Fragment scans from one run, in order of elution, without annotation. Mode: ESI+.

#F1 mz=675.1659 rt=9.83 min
87.0492 39
99.0852 40
115.0799 42
117.0958 98
133.0899 43
157.1271 45
175.1369 76
233.1786 47
363.2016 39
389.2531 64
447.2949 100
505.3377 72
563.3775 69
621.4200 60
653.4125 47
672.7781 90
673.1108 83
673.4468 64

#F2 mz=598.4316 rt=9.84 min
117.0962 71
157.1278 30
175.1368 53
313.2013 34
331.2133 31
361.2213 45
389.2545 95
395.2540 29
419.2639 50
424.2753 33
447.2948 100
448.2969 29
453.2948 35
477.3048 53
505.3365 87
535.3464 43
563.3802 59
593.3876 61

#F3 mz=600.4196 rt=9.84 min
117.0956 60
175.1373 48
313.2028 32
331.2108 35
361.2233 45
389.2535 100
395.2535 34
409.2685 34
419.2653 60
424.2737 58
447.2952 94
453.2995 36
477.3049 54
482.3155 34
505.3354 78
535.3480 55
563.3782 71
593.3885 73

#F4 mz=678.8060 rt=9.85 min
99.0857 41
117.0958 85
175.1365 60
233.1790 44
363.2029 42
380.2497 41
389.2536 88
396.2445 51
409.2693 42
425.2648 53
447.2948 91
454.2855 54
483.3077 53
505.3369 100
512.3270 42
563.3788 84
621.4196 82
653.4081 57

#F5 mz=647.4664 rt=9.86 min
87.0502 37
99.0854 50
115.0802 38
117.0954 100
157.1263 40
175.1368 79
233.1776 45
389.2541 49
419.2614 38
447.2947 62
477.3042 35
491.3190 36
505.3370 48
563.3785 45
593.3876 37
621.4174 42
623.4008 35
644.4318 48

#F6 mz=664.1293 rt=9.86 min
99.0857 35
117.0957 91
133.0899 44
157.1260 37
175.1366 64
313.2027 41
374.2324 35
377.2175 44
389.2530 74
403.2522 45
409.2671 36
432.2722 48
447.2941 100
461.2920 46
490.3145 41
505.3371 75
563.3773 64
621.4181 66

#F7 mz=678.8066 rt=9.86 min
117.0957 75
133.0901 34
157.1259 34
175.1363 56
233.1783 43
389.2536 78
409.2688 34
421.2436 31
425.2657 40
447.2943 100
454.2875 47
483.3061 53
505.3359 78
512.3269 37
541.3497 30
563.3790 67
621.4205 64
653.4114 42

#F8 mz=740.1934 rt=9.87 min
87.0495 32
89.0648 36
99.0854 54
115.0798 49
117.0957 100
133.0906 63
157.1269 48
175.1373 86
177.1163 30
233.1781 45
419.2629 23
563.3705 27
637.4125 25
709.4696 23
736.4853 32
736.8214 43
737.1558 42
737.4996 27

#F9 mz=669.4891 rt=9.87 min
87.0492 24
99.0854 31
115.0795 34
117.0957 100
133.0899 23
157.1272 37
175.1370 69
233.1788 38
313.2009 20
363.2009 21
389.2535 35
447.2934 53
505.3354 41
563.3771 28
621.4188 30
648.7676 37
649.1075 41
649.4391 29

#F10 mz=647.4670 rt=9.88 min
87.0498 32
99.0855 41
115.0800 43
117.0956 100
133.0895 32
157.1270 48
175.1368 80
233.1780 36
389.2521 69
391.2314 42
447.2936 86
449.2760 46
505.3350 65
507.3139 34
563.3777 55
565.3571 34
621.4203 53
623.3991 37

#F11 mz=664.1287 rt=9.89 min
117.0953 76
133.0901 38
151.0890 32
175.1366 54
377.2164 35
389.2524 78
403.2523 45
409.2701 33
432.2721 57
435.2584 35
447.2952 100
461.2927 50
490.3136 46
505.3358 69
519.3325 32
563.3791 72
609.3824 42
621.4174 62

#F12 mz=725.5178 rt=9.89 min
87.0499 33
99.0855 51
115.0795 49
117.0954 99
133.0905 50
157.1259 37
175.1364 100
177.1168 33
233.1782 44
419.2620 28
447.2875 26
463.2882 25
535.3505 25
637.4148 28
695.4579 31
709.4706 29
722.1481 41
722.4794 34

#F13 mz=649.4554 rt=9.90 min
117.0956 92
157.1264 40
175.1368 70
380.2476 38
381.2389 37
389.2528 82
391.2326 45
410.2599 43
439.2800 49
447.2952 100
468.3014 49
497.3230 42
505.3356 83
526.3433 37
563.3767 66
565.3572 39
621.4193 73
623.3997 49

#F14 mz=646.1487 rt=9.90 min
117.0955 100
157.1258 38
175.1369 73
233.1785 36
389.2534 76
391.2319 42
410.2592 33
439.2803 37
447.2942 92
449.2736 38
468.3016 42
505.3365 78
563.3759 59
565.3587 38
621.4182 59
623.3993 51
643.4246 46
643.7590 47

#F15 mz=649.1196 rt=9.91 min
99.0854 43
117.0956 80
175.1370 63
381.2404 38
389.2525 83
391.2318 43
410.2599 45
439.2804 53
447.2948 100
449.2736 50
468.3006 49
497.3218 41
505.3355 93
507.3152 39
563.3768 78
565.3569 45
621.4200 67
623.3985 56

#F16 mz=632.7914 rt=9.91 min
99.0852 38
115.0800 37
117.0955 100
133.0899 34
157.1260 54
175.1367 84
233.1777 34
388.2465 34
389.2549 88
405.2464 53
446.2872 37
447.2947 96
463.2890 48
505.3360 84
521.3318 48
563.3770 68
579.3713 42
621.4199 73

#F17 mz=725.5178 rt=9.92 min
87.0493 29
89.0652 21
99.0851 38
115.0798 30
117.0957 100
133.0901 41
157.1268 31
175.1371 66
177.1166 23
233.1787 40
389.2524 24
447.2917 33
505.3358 29
621.4200 23
679.4616 28
721.8099 28
722.1453 32
722.4787 32

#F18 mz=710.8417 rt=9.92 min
89.0650 35
99.0858 51
115.0799 41
117.0956 100
133.0910 58
157.1275 51
175.1370 84
177.1162 30
233.1774 45
405.2477 31
535.3438 31
593.3894 30
651.4304 29
667.4244 30
681.4438 32
707.4706 42
707.8058 58
708.1436 31

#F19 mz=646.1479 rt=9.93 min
117.0953 80
175.1364 54
233.1782 44
389.2534 69
391.2320 48
410.2583 39
439.2816 37
447.2938 97
449.2749 47
505.3355 80
507.3151 38
563.3770 64
565.3578 39
621.4190 71
623.3989 52
643.4258 85
643.7603 100
644.0949 69

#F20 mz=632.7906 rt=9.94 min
99.0859 39
115.0804 34
117.0957 87
157.1259 46
175.1368 66
233.1787 34
347.2058 35
389.2529 78
405.2485 52
446.2881 36
447.2937 100
463.2896 44
475.3089 35
505.3350 77
521.3292 44
563.3770 75
579.3712 45
621.4193 71

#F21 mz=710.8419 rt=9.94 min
87.0491 27
99.0853 33
115.0798 41
117.0958 100
133.0906 52
157.1262 44
175.1373 82
177.1171 23
233.1786 37
389.2517 26
419.2628 27
447.2893 35
505.3337 30
563.3733 32
621.4166 29
679.4575 32
707.4675 37
707.8054 40

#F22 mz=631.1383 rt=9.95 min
99.0851 29
117.0958 73
157.1261 32
175.1369 56
233.1778 30
389.2526 75
405.2478 43
417.2672 38
446.2877 37
447.2946 100
463.2887 44
475.3084 30
504.3295 31
505.3359 70
521.3298 36
563.3780 60
579.3729 45
621.4189 64

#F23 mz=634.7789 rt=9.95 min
117.0955 59
175.1371 48
313.2021 31
347.2064 32
380.2486 37
389.2529 78
405.2482 50
417.2673 34
446.2872 44
447.2946 100
463.2892 38
475.3083 42
504.3285 38
505.3358 84
521.3312 40
563.3774 61
579.3734 41
621.4190 67

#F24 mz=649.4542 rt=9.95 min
117.0963 72
175.1365 51
233.1780 37
313.2028 37
389.2523 75
391.2333 38
409.2671 40
410.2614 47
439.2798 56
447.2956 100
449.2734 36
468.3021 45
497.3224 38
505.3362 69
507.3142 41
563.3768 65
621.4198 68
623.3996 45

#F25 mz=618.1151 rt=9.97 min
99.0849 34
117.0956 91
157.1263 37
175.1367 54
233.1779 35
331.2101 32
361.2206 35
389.2529 80
395.2534 33
419.2616 58
424.2742 39
447.2947 100
453.2924 34
477.3040 51
505.3354 95
535.3466 46
563.3767 56
593.3879 49

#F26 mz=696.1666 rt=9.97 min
87.0498 34
99.0852 41
115.0802 45
117.0952 100
133.0896 49
157.1259 45
175.1363 86
233.1774 40
389.2523 32
447.2917 39
505.3373 33
563.3770 34
621.4189 32
651.4315 34
679.4597 30
692.7953 31
693.1292 37
693.4627 29

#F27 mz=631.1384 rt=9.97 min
115.0798 32
117.0956 66
157.1264 29
175.1366 55
233.1785 30
347.2064 32
388.2459 36
389.2544 64
405.2479 45
417.2658 34
446.2874 35
447.2951 100
463.2900 35
505.3359 71
521.3314 36
563.3782 63
579.3715 39
621.4178 64

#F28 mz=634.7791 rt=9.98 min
117.0955 61
175.1366 49
313.2023 35
331.2119 32
380.2483 35
388.2454 35
389.2521 85
405.2476 44
417.2679 49
446.2886 52
447.2937 100
463.2894 46
475.3078 44
505.3368 78
521.3329 42
563.3781 61
579.3732 38
621.4175 71

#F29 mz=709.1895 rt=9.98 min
99.0855 45
115.0802 39
117.0959 100
133.0900 43
157.1265 43
175.1366 81
233.1779 50
389.2487 46
447.2913 74
505.3294 74
563.3712 70
621.4174 59
639.3948 36
679.4599 58
697.4346 45
706.7983 84
707.1337 100
707.4675 85

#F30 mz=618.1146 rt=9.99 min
115.0800 31
117.0955 79
175.1365 67
186.1271 32
313.2004 32
361.2214 38
389.2527 81
395.2543 34
419.2626 65
424.2740 32
447.2938 100
453.2951 36
477.3032 62
482.3159 33
505.3355 79
535.3459 55
563.3763 73
593.3878 54

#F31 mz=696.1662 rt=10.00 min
87.0490 26
89.0652 27
99.0849 39
115.0800 41
117.0954 100
133.0901 42
157.1262 47
175.1368 79
233.1779 46
389.2523 43
447.2936 64
505.3342 55
563.3770 45
621.4199 43
653.4097 30
679.4589 40
692.7929 33
693.1267 34

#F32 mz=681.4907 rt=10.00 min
99.0853 30
115.0799 37
117.0957 100
133.0900 38
157.1267 43
175.1365 71
233.1777 38
405.2480 37
419.2634 34
447.2934 39
477.3033 33
505.3350 34
563.3770 32
621.4176 38
651.4305 31
678.1182 37
678.4550 54
679.4535 54

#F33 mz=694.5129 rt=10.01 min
99.0856 45
115.0796 31
117.0954 100
133.0903 37
157.1257 37
175.1369 81
233.1779 44
389.2546 53
421.2436 30
447.2935 67
505.3352 58
563.3750 57
621.4177 47
653.4080 35
679.4603 49
692.1222 80
692.4588 85
692.7908 61

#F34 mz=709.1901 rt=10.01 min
99.0851 35
117.0954 90
133.0898 34
157.1260 37
175.1369 55
233.1769 35
349.1858 33
389.2504 48
447.2893 69
505.3292 66
563.3707 60
621.4145 63
639.3912 34
679.4582 48
697.4337 31
706.7966 97
707.1307 100
707.4680 73

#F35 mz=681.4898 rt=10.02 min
99.0856 38
115.0801 40
117.0958 100
133.0907 34
157.1271 41
175.1367 67
233.1786 40
377.2167 29
389.2531 50
433.2801 32
447.2946 47
505.3379 55
563.3790 43
609.3841 29
621.4197 40
667.4252 33
678.4521 28
679.4573 49

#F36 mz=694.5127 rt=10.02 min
115.0799 35
117.0958 91
133.0910 41
157.1259 38
175.1366 69
233.1786 38
363.2026 32
389.2518 57
447.2955 62
483.3058 32
505.3350 62
563.3777 58
621.4197 51
653.4106 40
679.4619 50
692.1234 100
692.4596 95
692.7937 68

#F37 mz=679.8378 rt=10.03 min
99.0856 38
115.0801 33
117.0955 100
133.0903 37
157.1269 48
175.1373 87
233.1785 39
389.2539 52
432.2726 33
435.2571 31
447.2947 71
505.3350 54
563.3754 46
621.4203 46
667.4246 37
677.4484 52
677.7832 40
678.1182 46

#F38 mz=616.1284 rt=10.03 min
99.0865 28
117.0950 66
157.1261 32
175.1374 55
233.1789 29
313.2035 27
361.2224 35
389.2530 72
395.2561 37
409.2683 26
419.2633 51
424.2758 37
447.2946 100
477.3055 45
505.3385 70
535.3461 43
563.3790 54
593.3913 44

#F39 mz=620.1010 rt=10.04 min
117.0957 80
175.1364 44
313.2019 40
331.2129 35
361.2224 47
389.2540 86
395.2538 40
409.2723 33
419.2646 56
424.2751 55
447.2951 100
453.2957 53
477.3043 47
482.3169 41
505.3353 85
535.3487 39
563.3782 64
593.3886 58

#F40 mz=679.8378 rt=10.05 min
99.0856 38
117.0959 100
133.0907 42
157.1260 41
175.1367 83
233.1789 44
377.2168 36
389.2531 62
432.2729 38
438.2906 37
447.2953 84
505.3376 73
563.3793 60
621.4214 64
667.4271 50
677.4498 93
677.7836 95
678.1196 65

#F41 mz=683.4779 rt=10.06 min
117.0961 83
157.1269 47
175.1369 73
380.2493 39
389.2533 65
403.2534 43
432.2737 58
435.2595 40
447.2955 100
461.2943 53
490.3151 49
505.3383 75
519.3364 46
548.3577 36
563.3787 60
621.4207 78
667.4296 49
679.4620 70

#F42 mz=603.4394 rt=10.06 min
117.0958 66
175.1366 49
313.2038 30
331.2137 32
373.2402 30
375.2382 57
389.2540 84
402.2610 30
409.2711 37
431.2804 33
433.2803 69
447.2947 100
460.3055 48
489.3237 29
491.3206 59
505.3369 72
549.3628 59
563.3809 66

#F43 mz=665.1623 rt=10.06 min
99.0854 35
115.0805 38
117.0963 100
157.1269 42
175.1375 80
233.1788 43
389.2538 50
410.2630 34
439.2814 38
447.2953 81
449.2763 36
505.3374 61
563.3776 43
621.4208 52
623.3987 42
662.7767 35
663.1093 42
663.4467 50

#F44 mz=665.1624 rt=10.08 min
99.0859 41
117.0955 97
157.1265 51
175.1370 96
233.1788 53
389.2552 69
391.2322 39
439.2821 41
447.2959 100
449.2749 41
468.3031 46
505.3365 78
563.3779 75
621.4205 72
623.4025 47
662.7738 61
663.1096 61
663.4465 75

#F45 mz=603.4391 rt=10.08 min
117.0956 73
175.1373 53
313.2028 36
331.2120 35
373.2405 43
375.2376 66
389.2520 66
402.2624 44
409.2714 37
431.2800 49
433.2794 83
447.2948 100
460.3047 39
489.3235 41
491.3206 65
505.3359 70
549.3625 65
563.3781 82

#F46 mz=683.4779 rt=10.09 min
117.0958 88
151.0898 51
175.1370 60
233.1792 43
374.2305 44
380.2494 48
389.2531 84
409.2680 48
432.2730 59
447.2944 100
461.2933 59
490.3151 66
505.3363 95
519.3356 47
563.3773 77
621.4178 74
667.4241 53
679.4613 85

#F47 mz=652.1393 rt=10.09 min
87.0497 33
115.0802 44
117.0958 100
157.1275 42
175.1374 74
233.1783 49
388.2472 32
389.2527 60
405.2486 45
433.2810 36
447.2941 79
463.2896 45
505.3370 70
521.3306 40
563.3774 63
579.3743 36
621.4200 58
637.4128 48

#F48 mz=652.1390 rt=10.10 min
99.0855 34
115.0798 36
117.0954 100
157.1268 46
175.1363 63
233.1782 39
389.2509 61
405.2474 52
433.2782 36
446.2872 37
447.2940 82
463.2899 46
505.3355 68
521.3295 38
563.3770 62
579.3715 42
621.4192 52
637.4127 49

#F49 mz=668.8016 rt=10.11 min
117.0953 86
175.1364 63
381.2392 48
389.2520 82
391.2315 52
409.2673 41
410.2585 51
438.2873 42
439.2801 60
447.2941 100
449.2741 41
468.3002 56
497.3209 48
505.3350 76
526.3432 40
563.3780 71
621.4190 74
623.3971 46

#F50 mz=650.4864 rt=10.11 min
115.0801 37
117.0960 100
157.1266 45
175.1372 77
233.1780 46
389.2540 65
405.2466 46
417.2664 36
446.2873 33
447.2933 79
463.2894 51
475.3079 34
505.3357 73
521.3305 35
563.3764 66
579.3732 43
621.4190 60
637.4135 53

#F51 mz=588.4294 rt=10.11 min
117.0952 44
175.1363 35
313.2015 28
331.2124 26
351.2283 23
371.2409 25
380.2491 30
389.2529 86
390.2577 24
409.2699 31
438.2893 31
447.2950 100
448.2980 25
467.3128 34
496.3327 26
505.3358 81
563.3777 75
564.3788 28

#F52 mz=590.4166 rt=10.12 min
117.0955 42
175.1365 38
313.2031 35
331.2127 39
371.2429 24
380.2467 36
389.2538 73
409.2684 35
438.2906 40
447.2946 100
448.3000 23
467.3100 32
496.3318 33
505.3351 82
506.3372 23
563.3775 77
564.3814 26
587.5520 24

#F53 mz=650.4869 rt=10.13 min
99.0856 37
117.0956 100
157.1271 40
175.1369 62
233.1788 36
389.2525 75
405.2475 50
417.2665 37
446.2880 43
447.2947 93
463.2887 46
504.3287 36
505.3353 77
521.3319 43
563.3782 67
579.3726 46
621.4188 67
637.4145 60

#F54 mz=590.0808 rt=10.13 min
117.0961 42
175.1366 35
313.2014 36
331.2129 35
371.2416 34
380.2484 33
389.2528 89
409.2705 39
429.2848 21
438.2921 42
447.2945 100
448.2977 32
467.3116 36
496.3331 33
505.3356 83
506.3393 23
563.3762 75
564.3793 25

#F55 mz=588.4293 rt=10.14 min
117.0960 45
175.1373 37
313.2012 41
331.2131 27
371.2440 26
380.2482 32
389.2526 75
409.2698 44
438.2902 37
447.2950 100
448.2967 26
467.3110 42
496.3308 23
505.3366 91
506.3387 28
525.3514 23
563.3777 79
564.3803 31

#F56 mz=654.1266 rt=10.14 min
117.0956 72
175.1368 55
388.2447 46
389.2527 76
405.2480 50
409.2705 43
417.2678 51
438.2908 37
446.2874 64
447.2932 100
463.2901 50
475.3096 53
504.3300 45
505.3361 88
563.3781 74
579.3734 42
621.4187 75
637.4150 54

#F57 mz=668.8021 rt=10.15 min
117.0959 82
175.1366 55
380.2492 45
381.2393 51
389.2527 91
391.2328 47
409.2679 44
410.2599 57
439.2800 47
447.2951 97
449.2729 50
468.3022 64
497.3214 51
505.3366 100
507.3177 45
563.3779 65
621.4183 79
623.4021 47

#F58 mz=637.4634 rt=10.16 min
117.0956 93
157.1254 43
175.1369 69
233.1792 47
361.2221 47
389.2529 80
395.2538 39
419.2637 71
424.2761 50
447.2943 100
477.3059 61
482.3176 39
505.3378 87
511.3385 38
535.3477 56
563.3774 72
593.3884 66
621.4195 82

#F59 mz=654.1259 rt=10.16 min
117.0955 80
175.1369 53
380.2485 42
388.2458 43
389.2531 93
405.2484 58
417.2675 66
446.2877 56
447.2952 100
463.2907 44
475.3089 54
504.3306 46
505.3365 90
521.3307 42
563.3760 65
579.3730 42
621.4192 79
637.4139 61

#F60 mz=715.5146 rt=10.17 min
87.0498 31
99.0853 44
115.0802 41
117.0963 100
133.0902 41
157.1266 43
175.1375 76
233.1790 46
447.2949 37
483.3080 26
505.3340 31
563.3802 26
621.4171 32
651.4314 26
653.4105 26
709.4721 27
712.1410 31
712.4725 51

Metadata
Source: Mus musculus
MS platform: impact
Treatment: Trypanosoma cruzi infection (CL+Luc)
Extract: 50% methanol
Health: Chagas disease (infected)
Infection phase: pre
Material: feces
Time: day 0 post-infection
Method: LC-MS C18 positive ESI, maXis Impact
Latitude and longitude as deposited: 32.84 N, 117.26 W
